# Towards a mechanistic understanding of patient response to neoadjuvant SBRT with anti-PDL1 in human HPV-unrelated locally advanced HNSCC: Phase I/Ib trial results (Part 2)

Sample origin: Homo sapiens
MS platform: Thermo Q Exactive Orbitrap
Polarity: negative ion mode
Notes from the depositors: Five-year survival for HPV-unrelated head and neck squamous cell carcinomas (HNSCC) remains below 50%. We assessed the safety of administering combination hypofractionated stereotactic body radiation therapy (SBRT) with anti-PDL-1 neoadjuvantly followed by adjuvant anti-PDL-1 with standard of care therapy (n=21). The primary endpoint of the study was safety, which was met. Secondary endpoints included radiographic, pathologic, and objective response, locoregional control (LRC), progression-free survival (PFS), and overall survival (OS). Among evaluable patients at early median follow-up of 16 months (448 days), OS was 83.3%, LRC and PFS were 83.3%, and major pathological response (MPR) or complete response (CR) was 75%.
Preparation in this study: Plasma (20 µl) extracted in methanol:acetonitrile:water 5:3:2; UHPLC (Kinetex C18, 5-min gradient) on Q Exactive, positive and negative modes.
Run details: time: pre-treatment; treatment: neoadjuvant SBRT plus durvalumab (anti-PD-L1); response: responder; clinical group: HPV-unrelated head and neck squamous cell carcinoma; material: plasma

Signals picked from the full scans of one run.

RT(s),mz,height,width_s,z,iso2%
62,636.759,1.7e4,9,-,-
62,121.998,1.7e4,16,-,-
62,164.038,1.7e4,8,-,-
62,346.953,1.6e4,4,-,-
62,760.692,1.5e4,4,-,-
62,554.853,1.5e4,4,-,-
62,774.708,1.5e4,4,-,-
62,107.995,1.4e4,21,-,-
62,775.706,1.4e4,5,-,-
62,459.817,1.2e4,3,-,-
62,79.016,1.1e4,2,-,-
62,123.030,1.0e4,24,-,-
62,271.844,1.0e4,2,-,-
62,217.108,9.6e3,3,-,-
62,222.884,9.2e3,3,-,-
62,420.676,8.8e3,2,-,-
62,688.685,8.1e3,3,-,-
62,131.035,1.6e4,19,-,-
62,762.688,8.0e3,3,-,-
63,203.022,1.5e4,15,-,-
63,316.967,9.9e3,3,-,-
63,145.050,1.7e4,5,-,-
63,236.971,1.4e4,49,-,-
63,162.966,1.4e4,2,-,-
63,96.044,1.2e4,4,-,-
64,234.975,3.0e4,48,-,-
64,189.006,2.6e4,11,-,-
64,184.976,1.3e4,12,-,-
64,218.949,1.4e4,7,-,-
64,280.989,1.2e4,11,-,-
64,220.995,9.5e3,11,-,-
64,324.946,9.0e3,8,-,-
64,284.990,8.4e3,11,-,-
65,118.965,2.0e5,12,-,-
65,91.029,1.9e5,4,-,-
65,196.842,1.4e5,40,-,-
65,198.839,9.1e4,17,-,-
65,136.931,6.8e4,40,-,-
65,90.970,5.8e4,9,-,-
65,214.948,5.1e4,12,-,-
65,213.001,5.1e4,17,-,-
65,162.967,3.5e4,39,-,-
65,152.977,3.4e4,12,-,-
65,276.919,3.3e4,16,-,-
65,100.984,2.4e4,13,-,-
65,228.964,2.3e4,11,-,-
65,246.977,2.1e4,9,-,-
65,290.935,1.9e4,12,-,-
65,108.936,1.9e4,11,-,-
65,150.947,1.9e4,16,-,-
65,282.936,1.8e4,11,-,-
65,164.956,1.7e4,12,-,-
65,248.924,1.6e4,10,-,-
65,296.953,1.6e4,16,-,-
65,74.960,1.6e4,17,-,-
65,332.945,1.6e4,18,-,-
65,150.953,1.6e4,17,-,-
65,148.948,1.6e4,17,-,-
65,260.941,1.5e4,9,-,-
65,238.953,1.3e4,16,-,-
65,186.953,1.2e4,15,-,-
65,168.998,1.2e4,7,-,-
65,248.978,1.2e4,18,-,-
65,302.952,1.1e4,15,-,-
65,274.957,1.1e4,6,-,-
65,234.983,1.0e4,8,-,-
65,252.925,9.3e3,5,-,-
65,258.995,9.1e3,4,-,-
65,189.966,8.7e3,39,-,-
65,180.972,8.6e3,23,-,-
65,142.019,8.5e3,7,-,-
65,232.946,8.4e3,6,-,-
65,184.937,8.3e3,6,-,-
65,116.971,8.3e3,8,-,-
65,210.958,8.3e3,9,-,-
65,150.937,8.3e3,10,-,-
65,145.999,8.2e3,3,-,-
65,190.954,7.8e3,4,-,-
65,248.909,7.7e3,10,-,-
65,66.016,7.6e3,6,-,-
65,108.044,7.0e3,6,-,-
65,222.955,6.3e3,11,-,-
65,130.982,8.1e4,12,1,71
65,208.960,2.9e4,36,-,-
65,102.987,2.3e4,6,-,-
65,220.959,1.7e4,48,-,-
65,136.014,1.6e4,31,-,-
65,206.979,1.4e4,45,-,-
65,170.960,1.3e4,11,-,-
65,222.976,1.2e4,13,-,-
65,280.920,1.1e4,8,-,-
65,212.932,1.0e4,12,-,-
65,259.007,1.0e4,26,-,-
65,178.932,9.3e3,9,-,-
65,347.003,6.0e3,3,-,-
66,240.981,1.2e4,14,-,-
66,121.003,1.0e4,37,-,-
66,220.928,8.8e3,7,-,-
66,162.030,8.2e3,39,-,-
66,204.991,8.0e3,13,-,-
66,107.925,6.0e3,3,-,-
66,134.972,1.6e4,11,-,-
66,262.939,7.2e3,9,-,-
67,115.002,7.5e3,4,-,-
67,288.936,1.4e4,11,-,-
67,94.924,1.2e4,40,-,-
67,161.979,1.0e4,8,-,-
67,180.965,1.0e4,5,-,-
67,142.965,9.5e3,10,-,-
67,108.055,9.3e3,28,-,-
67,346.961,7.9e3,7,-,-
68,310.931,9.7e3,11,-,-
68,358.923,6.2e3,4,-,-
68,315.924,6.0e3,8,-,-
69,230.982,1.0e4,16,-,-
69,172.885,8.7e3,8,-,-
69,232.921,6.8e3,11,-,-
69,266.834,6.7e3,3,-,-
70,274.972,6.3e4,18,-,-
70,119.024,2.9e4,54,-,-
70,218.982,2.0e4,40,-,-
70,138.928,2.0e4,40,-,-
70,180.939,1.7e4,17,-,-
70,132.922,1.7e4,40,-,-
70,147.963,1.5e4,40,-,-
70,226.965,1.5e4,13,-,-
70,112.003,1.5e4,49,-,-
70,226.927,1.2e4,26,-,-
70,131.045,1.2e4,38,-,-
70,130.965,9.9e3,10,-,-
70,161.011,9.7e3,32,-,-
70,264.943,9.7e3,18,-,-
70,146.045,9.0e3,37,-,-
70,151.061,8.1e3,13,-,-
70,191.056,7.9e3,3,-,-
70,171.955,7.4e3,11,-,-
70,177.077,6.1e3,5,-,-
70,158.938,6.0e3,4,-,-
70,91.029,2.0e5,6,-,-
70,107.024,1.2e5,44,-,-
70,84.008,9.0e4,53,-,-
70,108.019,7.8e4,53,-,-
70,101.034,4.5e4,45,-,-
70,224.938,3.3e4,37,-,-
70,92.926,1.9e4,12,-,-
70,204.944,1.7e4,52,-,-
70,132.019,1.3e4,21,-,-
70,232.997,8.9e3,39,-,-
70,156.920,8.8e3,39,-,-
70,142.995,8.7e3,7,-,-
70,194.923,7.8e3,5,-,-
70,154.025,7.1e3,8,-,-
71,116.078,6.2e3,8,-,-
71,199.804,8.5e3,8,-,-
71,191.946,6.3e3,5,-,-
72,90.932,2.2e4,39,-,-
72,96.027,6.5e3,7,-,-
73,111.019,8.0e4,52,-,-
73,193.910,6.7e4,53,-,-
73,293.942,2.8e4,31,-,-
73,155.960,1.4e4,40,-,-
73,98.954,1.0e4,42,-,-
73,182.056,9.7e3,14,-,-
73,241.084,9.2e3,14,-,-
73,112.050,9.1e3,19,-,-
73,325.818,8.1e3,32,-,-
73,172.976,7.8e3,6,-,-
73,190.967,7.8e3,3,-,-
73,107.925,7.1e3,9,-,-
73,197.042,6.8e3,10,-,-
73,115.002,6.0e3,5,-,-
74,232.059,2.8e4,17,-,-
74,119.060,5.8e3,3,-,-
74,79.016,5.7e3,5,-,-
74,142.899,8.7e4,48,-,-
74,93.008,6.2e4,54,-,-
74,88.039,6.8e3,13,-,-
74,241.217,6.2e3,5,-,-
75,204.063,7.9e3,13,-,-
76,89.924,7.3e3,7,-,-
76,154.025,7.3e3,3,-,-
77,115.014,2.4e4,54,-,-
77,132.029,1.4e4,45,-,-
77,192.927,1.3e4,15,-,-
77,168.040,1.1e4,27,-,-
77,173.046,9.4e3,26,-,-
77,172.885,7.1e3,5,-,-
77,72.992,7.8e4,53,-,-
77,309.823,1.8e4,54,-,-
77,147.066,9.4e3,29,-,-
77,130.013,7.2e3,3,-,-
77,199.133,6.9e3,7,-,-
77,124.998,6.7e3,6,-,-
77,167.045,6.6e3,14,-,-
77,183.102,6.6e3,8,-,-
77,167.056,6.4e3,3,-,-
77,119.060,5.1e3,2,-,-
78,153.029,1.3e4,51,-,-
78,210.925,6.7e3,11,-,-
78,210.958,6.1e3,4,-,-
78,191.056,7.1e3,21,-,-
78,315.924,5.7e3,7,-,-
78,76.002,1.1e4,48,-,-
78,147.920,1.1e4,12,-,-
78,139.014,9.9e3,40,-,-
78,266.834,7.7e3,32,-,-
78,94.970,7.5e3,13,-,-
78,201.076,7.4e3,17,-,-
78,187.061,7.4e3,19,-,-
78,116.078,6.9e3,3,-,-
79,165.074,6.2e4,16,-,-
79,172.957,2.2e4,37,-,-
79,128.070,8.3e3,29,-,-
79,89.034,8.2e3,25,-,-
79,216.853,8.0e3,31,-,-
79,168.988,6.9e3,21,-,-
79,271.080,8.9e4,8,-,-
79,145.049,5.5e4,9,-,-
79,287.045,2.9e4,8,-,-
79,167.031,2.7e4,9,-,-
79,175.951,8.7e3,36,-,-
79,151.039,7.6e3,18,-,-
79,190.967,7.1e3,4,-,-
79,116.070,6.6e3,5,-,-
80,225.074,1.2e4,8,-,-
80,174.055,6.7e3,5,-,-
81,285.095,9.8e3,12,-,-
81,83.049,1.6e5,8,1,-
81,227.916,1.7e4,42,-,-
81,81.033,1.6e4,8,-,-
81,261.051,1.5e4,8,-,-
81,294.029,1.4e4,14,-,-
81,180.066,1.2e4,18,-,-
81,97.028,7.6e3,23,-,-
81,124.998,7.4e3,7,-,-
81,123.038,6.6e3,6,-,-
81,271.068,6.5e3,3,-,-
81,180.040,6.3e3,4,-,-
82,333.050,2.2e4,9,-,-
82,192.927,1.4e4,6,-,-
82,289.937,1.1e4,48,-,-
82,208.939,8.5e3,13,-,-
82,259.050,8.5e3,5,-,-
82,130.086,8.1e3,8,-,-
82,222.955,7.8e3,6,-,-
82,151.061,7.0e3,9,-,-
82,119.033,6.8e3,8,-,-
82,147.044,2.4e4,16,-,-
82,131.035,1.3e4,4,-,-
82,255.087,1.0e4,7,-,-
82,272.083,8.3e3,7,-,-
83,178.050,2.1e4,8,-,-
83,176.046,7.1e3,12,-,-
83,143.034,6.0e3,3,-,-
83,182.056,9.3e3,24,-,-
83,194.056,8.2e3,36,-,-
83,96.976,6.6e3,9,-,-
83,167.045,6.4e3,3,-,-
83,130.013,6.0e3,7,-,-
83,146.922,2.2e4,39,-,-
83,150.030,2.2e4,51,-,-
83,115.002,1.0e4,10,-,-
83,137.054,6.6e3,11,-,-
83,88.039,5.8e3,10,-,-
84,190.050,8.5e3,4,-,-
84,131.983,7.8e3,20,-,-
84,144.044,7.4e3,9,-,-
84,66.016,7.2e3,27,-,-
84,153.066,6.8e3,5,-,-
84,149.060,6.7e3,7,-,-
84,159.040,6.2e3,6,-,-
84,230.982,5.6e3,4,-,-
84,154.050,5.3e3,4,-,-
84,165.041,1.5e4,26,-,-
84,255.822,8.5e3,21,-,-
84,154.946,8.5e3,16,-,-
84,105.029,6.1e3,4,-,-
85,182.045,1.0e4,12,-,-
85,126.943,5.1e3,10,-,-
85,131.035,1.0e4,3,-,-
86,210.958,6.6e3,3,-,-
86,199.097,6.5e3,17,-,-
86,91.029,2.0e5,17,-,-
86,88.002,5.4e4,42,-,-
86,103.002,3.3e4,28,-,-
86,117.018,2.7e4,42,-,-
86,197.807,2.3e4,18,-,-
86,96.019,2.2e4,41,-,-
86,137.891,1.9e4,28,-,-
86,192.927,1.6e4,7,-,-
86,196.910,1.4e4,53,-,-
86,257.819,8.8e3,13,-,-
86,144.040,8.5e3,22,-,-
86,101.974,8.3e3,26,-,-
86,115.989,8.3e3,36,-,-
86,165.836,8.1e3,16,-,-
86,144.110,8.0e3,8,-,-
86,232.921,7.4e3,4,-,-
86,159.030,7.1e3,14,-,-
86,89.924,7.1e3,4,-,-
86,119.060,6.7e3,9,-,-
86,108.027,6.5e3,7,-,-
86,154.025,6.3e3,14,-,-
86,173.117,6.0e3,3,-,-
87,136.890,1.6e5,31,-,-
87,125.034,8.5e4,54,-,-
87,162.892,7.9e4,56,-,-
87,96.008,5.9e4,42,-,-
87,135.893,5.1e4,33,-,-
87,156.894,5.1e4,55,-,-
87,206.861,5.1e4,41,-,-
87,76.986,4.9e4,35,-,-
87,140.045,4.5e4,47,-,-
87,140.985,4.3e4,41,-,-
87,88.986,3.7e4,31,-,-
87,123.019,3.5e4,47,-,-
87,118.925,3.4e4,26,-,-
87,226.830,3.0e4,35,-,-
87,141.029,2.9e4,42,-,-
87,201.112,2.7e4,10,-,-
87,132.899,2.6e4,28,-,-
87,126.030,2.4e4,41,-,-
87,207.941,2.0e4,40,-,-
87,195.810,1.6e4,8,-,-
87,99.027,1.6e4,45,-,-
87,150.888,1.5e4,28,-,-
87,348.000,1.4e4,37,-,-
87,200.880,1.3e4,38,-,-
87,204.981,1.0e4,4,-,-
87,148.917,9.8e3,37,-,-
87,199.804,9.4e3,17,-,-
87,176.951,9.0e3,18,-,-
87,163.839,8.5e3,18,-,-
87,260.902,7.6e3,6,-,-
87,194.923,7.2e3,11,-,-
87,119.033,6.6e3,10,-,-
87,140.001,6.4e3,13,-,-
87,172.885,6.2e3,15,-,-
87,203.022,6.1e3,7,-,-
87,377.005,5.7e3,8,-,-
87,174.889,3.9e4,43,-,-
87,142.025,1.2e4,16,-,-
87,346.993,9.8e3,30,-,-
87,264.836,8.5e3,32,-,-
87,111.044,6.5e3,7,-,-
87,180.040,5.9e3,5,-,-
87,124.003,5.3e3,2,-,-
90,172.976,6.2e3,4,-,-
90,146.996,6.9e3,15,-,-
90,98.011,6.7e3,4,-,-
90,152.938,5.8e3,11,-,-
91,107.995,8.9e3,7,-,-
91,124.998,7.7e3,3,-,-
91,176.983,5.2e3,4,-,-
92,131.035,1.1e4,4,-,-
93,106.013,9.0e3,33,-,-
93,177.077,7.4e3,10,-,-
93,89.924,5.9e3,11,-,-
93,184.976,4.9e3,3,-,-
93,168.947,4.6e3,4,-,-
93,147.019,4.4e3,4,-,-
93,243.909,1.1e4,39,-,-
93,115.002,7.2e3,5,-,-
93,207.105,6.1e3,6,-,-
93,210.958,5.9e3,8,-,-
93,96.027,5.8e3,6,-,-
93,120.953,4.8e3,3,-,-
93,76.011,4.2e3,2,-,-
94,91.029,2.0e5,3,-,-
94,118.013,9.8e3,32,-,-
94,121.941,5.4e3,4,-,-
94,158.938,5.0e3,3,-,-
94,91.930,1.5e4,40,-,-
94,192.927,1.4e4,8,-,-
94,95.979,1.1e4,32,-,-
94,241.217,9.3e3,24,-,-
94,130.013,5.1e3,7,-,-
95,188.985,3.5e4,6,-,-
95,145.051,1.4e4,8,-,-
95,131.035,9.2e3,5,-,-
95,208.939,7.6e3,17,-,-
95,178.932,6.0e3,5,-,-
95,154.050,5.8e3,8,-,-
95,126.934,5.7e3,3,-,-
95,115.001,8.7e3,6,-,-
95,213.112,7.5e3,10,-,-
96,130.050,9.9e3,34,-,-
97,123.007,6.4e3,9,-,-
97,137.054,8.4e3,10,-,-
97,104.010,7.4e3,26,-,-
97,159.040,7.2e3,12,-,-
97,187.987,6.5e3,5,-,-
97,172.141,6.3e3,7,-,-
97,123.038,6.2e3,7,-,-
97,128.009,5.6e3,6,-,-
97,143.034,4.8e3,3,-,-
98,88.011,1.1e4,41,-,-
98,98.043,1.1e4,38,-,-
98,85.998,1.1e4,38,-,-
98,107.995,7.1e3,5,-,-
